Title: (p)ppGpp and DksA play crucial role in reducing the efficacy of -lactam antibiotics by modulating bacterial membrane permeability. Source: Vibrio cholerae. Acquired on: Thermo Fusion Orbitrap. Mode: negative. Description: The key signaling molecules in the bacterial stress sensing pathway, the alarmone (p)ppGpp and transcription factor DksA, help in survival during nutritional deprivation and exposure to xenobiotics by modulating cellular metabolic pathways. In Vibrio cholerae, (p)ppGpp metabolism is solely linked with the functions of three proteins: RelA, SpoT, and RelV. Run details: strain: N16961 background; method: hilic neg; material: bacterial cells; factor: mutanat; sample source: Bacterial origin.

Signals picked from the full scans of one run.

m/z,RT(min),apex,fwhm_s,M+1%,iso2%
404.7470,21.09,1.1e4,94,-,-
378.7110,21.09,7.9e3,83,-,-
92.9327,21.09,7.2e3,90,-,-
169.8768,21.09,6.8e3,21,-,-
534.6460,21.09,6.0e3,55,-,-
320.7469,21.12,2.9e4,96,-,-
420.7787,21.15,7.1e3,138,-,-
143.9913,21.15,6.9e3,101,-,-
520.6958,21.15,6.5e3,73,-,-
550.6192,21.15,5.0e3,44,-,-
494.6539,21.18,1.2e4,89,-,-
460.7140,21.18,7.2e3,67,-,-
436.6694,21.21,7.1e3,62,-,-
406.7446,21.21,6.9e3,85,-,-
492.6566,21.24,7.2e3,85,-,-
434.7552,21.27,7.4e3,96,-,-
668.4779,21.27,5.9e3,85,-,-
496.6334,21.27,5.7e3,78,-,-
250.8091,21.30,8.7e3,121,-,-
554.6101,21.30,8.5e3,74,-,-
410.7109,21.30,7.5e3,105,-,-
322.8015,21.30,7.4e3,126,-,-
113.0606,21.30,5.7e3,60,-,-
127.0763,21.30,5.2e3,23,-,-
134.8945,21.33,4.7e4,12,-,-
264.8429,21.33,7.9e3,241,-,-
402.7497,21.33,6.6e3,112,-,-
556.6084,21.33,4.9e3,25,-,-
127.0011,21.36,4.2e4,25,-,-
306.7702,21.36,1.6e4,103,-,-
318.7256,21.36,7.4e3,117,-,-
215.0099,21.36,4.9e3,9,-,-
322.7441,21.39,2.9e4,106,-,-
396.6767,21.39,1.9e4,97,-,-
324.7416,21.39,1.5e4,94,-,-
304.7729,21.39,1.4e4,106,-,-
394.6795,21.42,1.2e4,97,-,-
169.8771,21.42,7.5e3,27,-,-
570.5839,21.42,6.6e3,128,-,-
476.6855,21.42,6.2e3,32,-,-
108.0214,21.45,6.8e3,30,-,-
518.6151,21.45,5.7e3,62,-,-
362.7368,21.48,5.9e3,62,-,-
572.5815,21.51,6.8e3,66,-,-
100.9645,21.51,5.7e3,128,-,-
666.4804,21.54,5.9e3,43,-,-
326.1109,21.54,5.8e3,53,-,-
157.0519,21.54,5.4e3,69,-,-
380.7026,21.56,1.1e4,82,-,-
390.2945,21.56,8.7e3,188,-,-
311.2958,21.56,5.5e3,43,-,-
85.9994,21.62,5.7e3,28,-,-
530.5654,21.65,8.9e3,85,-,-
658.4664,21.65,7.6e3,58,-,-
370.9914,21.65,6.1e3,64,-,-
178.8426,21.65,5.5e3,30,-,-
478.6796,21.68,8.9e3,82,-,-
628.5244,21.71,6.0e3,21,-,-
594.4874,21.71,5.5e3,16,-,-
108.0213,21.71,5.5e3,9,-,-
472.6067,21.74,1.5e4,105,-,-
398.6741,21.74,1.4e4,90,-,-
306.8535,21.74,6.1e3,83,-,-
602.5015,21.77,8.1e3,98,-,-
400.6715,21.77,5.9e3,89,-,-
280.8876,21.80,7.9e3,78,-,-
113.0242,21.80,6.1e3,20,-,-
398.7315,21.80,5.6e3,82,-,-
646.4965,21.80,5.1e3,39,-,-
145.9706,21.83,5.1e3,34,-,-
194.9059,21.86,5.2e3,35,-,-
586.5291,21.86,4.9e3,35,-,-
622.4692,21.92,6.3e3,51,-,-
458.6300,21.92,5.7e3,89,-,-
291.0275,21.92,4.9e3,30,-,-
736.3917,21.95,5.4e3,57,-,-
394.7369,21.98,6.5e3,126,-,-
195.8108,22.01,5.4e4,71,-,-
256.8431,22.07,7.6e3,83,-,-
354.8202,22.07,7.0e3,78,-,-
459.0425,22.07,6.1e3,78,-,-
117.9285,22.07,4.9e3,16,-,-
532.5627,22.10,5.8e3,98,-,-
752.3640,22.10,5.8e3,82,-,-
474.6041,22.16,7.7e3,108,-,-
466.5917,22.19,6.1e3,16,-,-
102.0640,22.21,5.7e3,82,-,-
990.1059,22.21,5.0e3,14,-,-
108.0215,22.24,7.6e3,35,-,-
444.6250,22.24,5.5e3,82,-,-
754.3609,22.27,7.8e3,67,-,-
328.9007,22.27,5.3e3,48,-,-
201.8021,22.30,8.6e3,57,-,-
199.8050,22.33,3.2e4,67,-,-
414.8505,22.39,6.6e3,87,-,-
298.1565,22.48,5.5e3,9,-,-
257.2399,22.51,4.9e3,82,-,-
161.0454,22.57,5.0e3,11,-,-
117.9285,22.72,5.1e3,28,-,-
432.7659,22.78,5.8e3,16,-,-
